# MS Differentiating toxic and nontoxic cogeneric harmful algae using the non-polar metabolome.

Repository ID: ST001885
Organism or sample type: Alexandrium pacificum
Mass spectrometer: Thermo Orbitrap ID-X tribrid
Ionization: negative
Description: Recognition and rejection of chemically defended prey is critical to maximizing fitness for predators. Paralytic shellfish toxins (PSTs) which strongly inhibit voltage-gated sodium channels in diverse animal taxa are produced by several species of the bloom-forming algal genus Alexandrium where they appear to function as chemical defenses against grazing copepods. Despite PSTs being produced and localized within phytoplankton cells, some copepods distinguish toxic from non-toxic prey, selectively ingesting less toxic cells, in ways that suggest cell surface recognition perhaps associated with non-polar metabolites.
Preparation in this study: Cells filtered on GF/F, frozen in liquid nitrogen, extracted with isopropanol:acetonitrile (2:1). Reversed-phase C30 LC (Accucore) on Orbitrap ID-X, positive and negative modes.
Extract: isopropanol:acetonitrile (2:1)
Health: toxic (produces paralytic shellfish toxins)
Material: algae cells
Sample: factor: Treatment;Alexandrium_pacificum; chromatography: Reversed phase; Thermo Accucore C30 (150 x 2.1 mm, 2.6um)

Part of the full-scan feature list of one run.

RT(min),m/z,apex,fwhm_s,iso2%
2.97,850.569,1.5e5,3,-
2.97,882.578,1.5e5,9,-
2.97,355.019,1.4e5,6,-
2.98,827.496,5.2e5,4,-
2.98,665.417,4.4e5,4,-
2.98,686.477,3.9e5,4,-
2.98,695.510,3.5e5,9,-
2.98,691.479,2.8e5,7,-
2.98,814.548,2.2e5,4,-
2.98,643.437,2.2e5,3,-
2.98,764.493,2.0e5,4,-
2.98,903.472,1.6e5,4,-
2.99,953.473,6.4e5,5,-
2.99,1255.670,3.2e5,4,-
2.99,810.483,3.0e5,3,-
2.99,913.601,2.6e5,4,-
2.99,591.463,2.4e5,4,-
2.99,658.482,2.4e5,4,47
2.99,856.485,2.3e5,4,-
2.99,782.488,2.1e5,3,-
2.99,667.396,2.0e5,2,-
2.99,795.492,1.4e5,3,-
2.99,618.458,6.7e5,4,-
2.99,465.396,6.6e5,10,-
2.99,1609.993,3.2e5,3,-
3.00,1824.076,3.2e5,3,67
3.00,346.177,1.7e5,3,-
3.00,793.490,1.6e5,3,-
3.01,170.833,6.6e5,3,-
3.01,1732.013,6.0e5,3,58
3.01,1631.981,4.8e5,3,-
3.01,940.513,4.2e5,4,-
3.01,168.836,3.6e5,3,-
3.01,172.830,3.4e5,2,-
3.01,739.456,2.5e5,3,-
3.01,172.832,2.2e5,2,-
3.01,651.484,2.2e5,6,-
3.01,828.518,2.2e5,3,-
3.01,835.501,1.8e5,2,-
3.01,698.512,1.7e5,5,-
3.01,843.437,1.6e5,4,-
3.01,825.549,1.5e5,4,-
3.01,174.829,1.4e5,2,-
3.01,1923.099,1.4e5,2,-
3.02,195.811,6.6e5,2,-
3.02,199.805,5.5e5,2,-
3.02,741.495,4.2e5,6,-
3.02,586.414,2.1e5,4,-
3.02,332.998,1.5e5,5,-
3.02,174.827,1.3e5,3,-
3.03,851.495,6.4e5,4,-
3.03,383.353,4.5e5,6,-
3.03,1097.568,1.9e5,5,-
3.04,967.665,4.3e5,5,-
3.04,1051.255,2.6e5,3,-
3.04,771.484,2.2e5,4,-
3.04,772.488,1.8e5,3,-
3.04,1771.114,1.6e5,3,-
3.05,859.546,2.7e5,7,-
3.05,619.530,2.2e5,7,-
3.05,395.317,1.3e5,4,-
3.06,813.480,8.2e5,2,-
3.06,897.570,6.6e5,7,22
3.06,811.467,4.0e5,4,-
3.06,575.468,1.8e5,4,-
3.06,821.493,1.8e5,7,-
3.06,1044.603,1.6e5,3,-
3.06,684.477,1.6e5,8,-
3.07,931.689,5.1e5,4,23
3.07,846.574,3.2e5,4,-
3.07,791.501,2.3e5,3,-
3.07,802.548,2.3e5,3,-
3.07,1071.633,1.5e5,3,-
3.07,958.567,1.5e5,2,-
3.07,929.549,1.4e5,4,-
3.07,565.520,1.4e5,4,-
3.07,957.636,1.3e5,6,-
3.08,764.436,7.2e5,3,29
3.08,883.483,4.3e5,3,-
3.08,837.585,3.4e5,4,-
3.08,619.436,2.4e5,4,-
3.08,715.456,2.2e5,3,-
3.08,797.452,2.2e5,4,-
3.08,887.478,1.6e5,2,-
3.08,891.657,1.5e5,3,-
3.08,545.423,1.4e5,8,-
3.08,669.495,1.4e5,15,-
3.08,1212.916,1.3e5,19,-
3.09,781.478,7.1e5,3,-
3.09,704.495,4.7e5,4,-
3.09,612.430,3.2e5,3,-
3.09,705.472,3.1e5,12,-
3.09,231.932,2.7e5,8,-
3.09,502.355,2.5e5,2,-
3.09,605.398,2.5e5,7,-
3.09,792.473,2.4e5,4,-
3.09,539.506,2.3e5,7,-
3.09,805.466,2.1e5,3,-
3.09,673.409,2.1e5,4,-
3.09,929.473,2.0e5,2,-
3.09,497.422,1.9e5,4,-
3.09,861.514,1.7e5,6,-
3.09,832.476,1.7e5,4,-
3.09,692.443,1.5e5,3,-
3.09,927.617,1.5e5,3,-
3.09,192.989,1.4e5,34,-
3.10,567.499,8.7e5,4,-
3.10,678.495,4.0e5,3,-
3.10,1543.056,3.7e5,3,62
3.10,384.189,3.6e5,3,-
3.10,816.481,3.4e5,3,-
3.10,855.595,3.1e5,4,-
3.10,652.560,3.0e5,3,-
3.10,283.265,2.9e5,4,-
3.10,159.975,2.7e5,4,-
3.10,672.461,2.2e5,6,-
3.10,381.195,1.5e5,3,-
3.10,323.013,1.4e5,13,-
3.11,858.501,8.0e5,3,26
3.11,672.497,4.5e5,4,-
3.11,481.463,3.5e5,8,-
3.11,760.454,3.4e5,4,-
3.11,702.472,3.2e5,4,36
3.11,499.320,2.2e5,6,-
3.11,749.569,2.1e5,4,-
3.11,648.484,2.0e5,5,-
3.11,641.463,1.7e5,8,-
3.11,792.514,1.6e5,6,-
3.11,790.548,8.4e5,4,22
3.11,788.486,6.3e5,4,-
3.11,896.517,3.2e5,3,-
3.11,581.515,2.8e5,8,-
3.11,1673.100,2.7e5,3,100
3.11,716.487,2.1e5,4,-
3.11,744.460,2.1e5,3,-
3.11,953.494,1.9e5,3,-
3.11,730.519,1.3e5,5,-
3.12,669.452,8.5e5,5,-
3.12,796.505,3.0e5,4,-
3.12,1253.774,2.6e5,3,41
3.12,856.598,1.5e5,4,-
3.12,685.444,1.4e5,3,-
3.13,662.446,8.1e5,4,-
3.13,742.474,4.5e5,2,-
3.13,840.568,4.4e5,7,-
3.13,791.511,2.9e5,8,-
3.13,173.435,2.4e5,10,-
3.13,778.457,1.7e5,2,-
3.14,866.579,8.4e5,4,17
3.14,939.530,7.9e5,4,17
3.14,1031.595,4.2e5,4,-
3.14,729.472,2.8e5,6,-
3.14,763.389,2.7e5,4,-
3.15,1559.980,7.6e5,3,66
3.15,813.483,6.4e5,5,-
3.15,703.456,6.2e5,7,25
3.15,663.448,6.2e5,6,-
3.15,673.468,5.7e5,10,-
3.15,1055.596,3.8e5,4,-
3.15,1131.666,1.8e5,3,-
3.15,723.578,1.6e5,10,-
3.15,743.558,1.5e5,3,-
3.16,397.369,4.9e5,4,-
3.16,549.490,3.7e5,6,-
3.16,696.542,2.1e5,6,-
3.16,796.462,1.9e5,3,-
3.16,552.473,1.5e5,4,-
3.16,579.382,1.4e5,3,-
3.16,608.570,1.4e5,6,-
3.16,807.636,1.3e5,10,-
3.16,642.467,1.3e5,7,-
3.17,195.811,7.6e5,3,-
3.17,741.495,7.4e5,4,-
3.17,831.455,7.2e5,4,-
3.17,664.479,7.1e5,6,-
3.17,1527.943,5.4e5,3,41
3.17,651.557,5.3e5,8,-
3.17,199.805,5.3e5,3,-
3.17,563.504,4.0e5,3,-
3.17,728.459,3.7e5,4,-
3.17,495.370,3.3e5,3,-
3.17,692.421,3.1e5,3,-
3.17,649.541,2.7e5,9,-
3.17,707.583,2.7e5,6,-
3.17,693.567,2.6e5,13,-
3.17,299.099,2.6e5,6,-
3.17,766.547,2.4e5,3,-
3.17,174.829,2.3e5,3,-
3.17,950.529,2.3e5,3,-
3.17,729.516,2.0e5,6,-
3.17,172.832,1.9e5,3,-
3.17,911.585,1.8e5,4,-
3.17,749.594,1.8e5,3,-
3.17,1584.984,1.7e5,2,-
3.17,792.482,1.7e5,2,-
3.17,494.430,1.6e5,4,-
3.17,879.503,1.4e5,3,-
3.17,776.553,1.4e5,3,-
3.17,671.510,1.4e5,4,-
3.18,170.833,6.8e5,3,-
3.18,439.380,6.5e5,4,-
3.18,579.499,5.5e5,5,-
3.18,168.836,5.0e5,3,-
3.18,411.384,4.9e5,3,-
3.18,453.395,4.2e5,4,-
3.18,172.830,4.0e5,3,-
3.18,665.572,3.7e5,7,-
3.18,955.564,3.4e5,4,-
3.18,481.427,3.4e5,4,-
3.18,635.525,3.0e5,4,-
3.18,423.385,2.7e5,4,-
3.18,591.499,2.3e5,6,-
3.18,511.438,1.9e5,3,-
3.18,634.469,1.9e5,5,-
3.18,792.514,1.8e5,4,-
3.18,769.465,1.4e5,4,-
3.18,735.615,1.4e5,6,-
3.18,933.498,1.4e5,3,-
3.18,733.490,1.4e5,4,-
3.19,839.564,8.2e5,7,-
3.19,711.505,7.9e5,4,15
3.19,1535.981,5.7e5,3,54
3.19,650.500,5.1e5,4,-
3.19,551.469,3.0e5,4,-
3.19,733.574,3.0e5,3,35
3.19,485.433,2.1e5,3,-
3.19,607.567,2.0e5,6,-
3.19,647.453,1.8e5,5,-
3.19,605.515,1.8e5,4,-
3.19,887.532,1.6e5,3,-
3.19,563.468,1.4e5,3,-
3.20,479.411,5.9e5,7,-
3.20,981.580,4.8e5,4,-
3.20,807.483,4.3e5,3,46
3.20,1763.076,1.7e5,2,-
3.21,600.430,4.8e5,5,-
3.21,877.216,3.5e5,4,-
3.21,1143.633,3.0e5,4,-
3.21,1111.589,3.0e5,3,-
3.21,1033.573,1.9e5,3,-
3.21,997.591,1.7e5,3,-
3.22,885.499,6.7e5,4,-
3.22,1635.065,2.1e5,3,74
3.22,766.484,1.9e5,6,-
3.22,816.481,1.3e5,6,-
3.22,1065.271,3.0e5,3,-
3.22,1689.109,3.0e5,3,78
3.22,754.464,1.5e5,6,-
3.23,459.327,4.4e5,6,-
3.23,1915.199,3.7e5,3,75
3.23,931.688,2.9e5,4,-
3.23,772.558,2.2e5,5,-
3.23,765.481,1.5e5,3,-
3.24,984.583,6.0e5,4,32
3.24,828.548,4.8e5,4,-
3.24,931.564,4.6e5,4,-
3.24,906.567,4.3e5,4,42
3.24,837.516,4.3e5,4,17
3.24,731.558,3.8e5,4,-
3.24,505.333,2.2e5,4,-
3.26,740.532,3.6e5,5,-
3.26,751.467,1.6e5,4,-
3.27,1688.162,6.7e5,3,75
3.27,1739.125,1.7e5,3,-
3.27,739.479,1.7e5,7,-
3.27,819.501,1.6e5,8,-
3.28,839.499,7.3e5,5,-
3.28,691.456,6.7e5,4,-
3.28,936.518,2.7e5,5,-
3.28,1034.526,1.7e5,5,-
3.29,753.472,5.6e5,6,27
3.29,806.535,3.7e5,4,31
3.29,790.548,1.8e5,6,-
3.30,1588.130,8.6e5,4,61
3.30,884.551,7.2e5,6,21
3.30,1639.093,4.6e5,3,62
3.30,673.468,3.5e5,3,-
3.30,833.553,2.6e5,5,-
3.30,523.438,2.1e5,6,-
3.30,493.463,1.8e5,9,-
3.30,569.421,1.7e5,6,-
3.30,721.599,1.5e5,15,-
3.30,633.546,1.4e5,18,-
3.30,576.507,1.4e5,4,-
3.31,716.532,7.8e5,5,12
3.31,779.487,6.8e5,5,-
3.31,935.514,4.8e5,6,-
3.31,688.462,4.3e5,3,-
3.31,679.588,4.3e5,7,-
3.31,1422.992,4.0e5,3,43
3.31,706.511,3.2e5,5,-
3.31,605.551,2.5e5,5,-
3.31,423.384,2.4e5,6,-
3.31,575.504,2.2e5,6,-
3.31,745.467,2.2e5,4,-
3.31,857.498,2.0e5,4,-
3.31,173.436,1.7e5,3,-
3.31,1257.856,1.7e5,2,-
3.31,455.014,1.5e5,14,-
3.31,679.479,1.5e5,4,-
3.31,765.625,1.3e5,14,-
3.31,749.630,1.3e5,12,-
3.32,789.483,8.8e5,4,-
3.32,607.530,6.2e5,8,-
3.32,694.437,5.2e5,4,-
3.32,985.519,4.7e5,6,25
3.32,705.471,3.6e5,5,54
3.32,692.482,2.9e5,10,-
3.32,682.526,2.8e5,4,-
3.32,715.479,2.5e5,6,-
3.32,649.468,2.3e5,5,-
3.32,652.560,2.2e5,10,-
3.32,293.176,2.1e5,9,-
3.32,663.593,2.1e5,8,-
3.32,723.484,2.1e5,4,-
3.32,637.577,1.9e5,14,-
3.32,757.574,1.6e5,6,-
3.32,679.552,1.4e5,12,-
3.32,956.596,1.3e5,3,-
3.33,453.395,7.7e5,10,-
3.33,579.499,5.5e5,4,-
3.33,831.538,5.1e5,4,-
3.33,760.558,4.2e5,4,-
3.33,563.504,4.2e5,5,-
3.33,748.498,2.9e5,3,-
3.33,495.443,2.7e5,4,-
3.33,607.567,2.3e5,5,-
3.33,634.505,2.3e5,3,-
3.33,934.627,2.2e5,3,-
3.33,494.430,2.2e5,6,-
3.33,1002.517,2.2e5,6,-
3.33,663.557,2.1e5,9,-
3.33,639.557,1.7e5,11,-
3.33,763.421,1.7e5,3,-
3.33,591.463,1.3e5,4,-
3.34,637.541,3.8e5,8,-
3.34,714.472,3.1e5,4,-
3.34,653.572,2.4e5,7,-
3.34,729.471,2.2e5,4,-
3.34,691.588,2.1e5,8,-
3.34,709.599,1.8e5,7,-
3.34,765.404,1.8e5,4,-
3.34,391.001,1.7e5,8,-
3.34,741.471,1.6e5,4,-
3.34,623.562,1.6e5,11,-
3.34,737.630,1.6e5,12,-
3.34,737.594,1.5e5,10,-
3.34,511.438,1.4e5,8,-
3.34,751.646,1.3e5,6,-
3.34,751.609,1.3e5,12,-
3.34,821.553,8.7e5,4,15
3.34,890.600,4.2e5,4,-
3.34,670.482,2.5e5,4,35
3.34,818.498,2.5e5,4,-
3.34,535.474,2.4e5,12,-
3.34,1007.595,1.8e5,3,48
3.34,355.321,1.6e5,3,-
3.34,794.488,1.6e5,3,-
3.34,911.514,1.5e5,3,-
3.34,785.459,1.4e5,3,-
3.35,815.499,4.6e5,4,-
3.35,955.564,4.6e5,5,-
3.35,1001.514,3.2e5,5,-
3.35,677.572,2.2e5,13,-
3.35,781.457,2.1e5,3,-
3.35,710.558,1.6e5,7,-
3.35,999.535,1.5e5,6,-
3.36,345.104,1.5e5,11,-
3.37,819.538,8.0e5,4,-
3.37,591.535,2.7e5,4,-
3.37,755.487,2.6e5,3,-
3.37,657.450,1.8e5,4,-
3.37,1063.888,1.6e5,2,-
3.37,656.418,1.5e5,4,-
3.38,691.479,7.0e5,9,-
3.38,984.839,6.8e5,3,21
3.38,643.479,5.3e5,6,-
3.38,981.580,2.7e5,4,-
3.38,956.567,2.4e5,5,-
3.38,858.574,1.7e5,3,-
3.38,625.422,1.7e5,4,-
3.38,843.582,1.5e5,6,-
3.38,1095.632,1.5e5,3,-
3.39,918.610,8.5e5,4,19
3.39,693.495,5.1e5,4,-
3.39,159.975,3.3e5,4,-
3.39,509.395,3.2e5,5,-
3.39,725.500,2.6e5,7,-
3.39,675.484,2.5e5,11,-
3.39,993.664,2.5e5,4,-
3.39,676.479,1.9e5,4,-
3.40,652.479,7.8e5,4,-
3.40,827.786,6.0e5,3,26
3.40,619.530,2.6e5,6,-
3.40,791.543,2.5e5,4,-
3.40,931.552,1.9e5,3,-
3.40,589.520,1.8e5,6,-
3.40,855.488,1.5e5,3,-
3.41,686.477,7.2e5,4,45
3.41,773.500,7.0e5,4,17
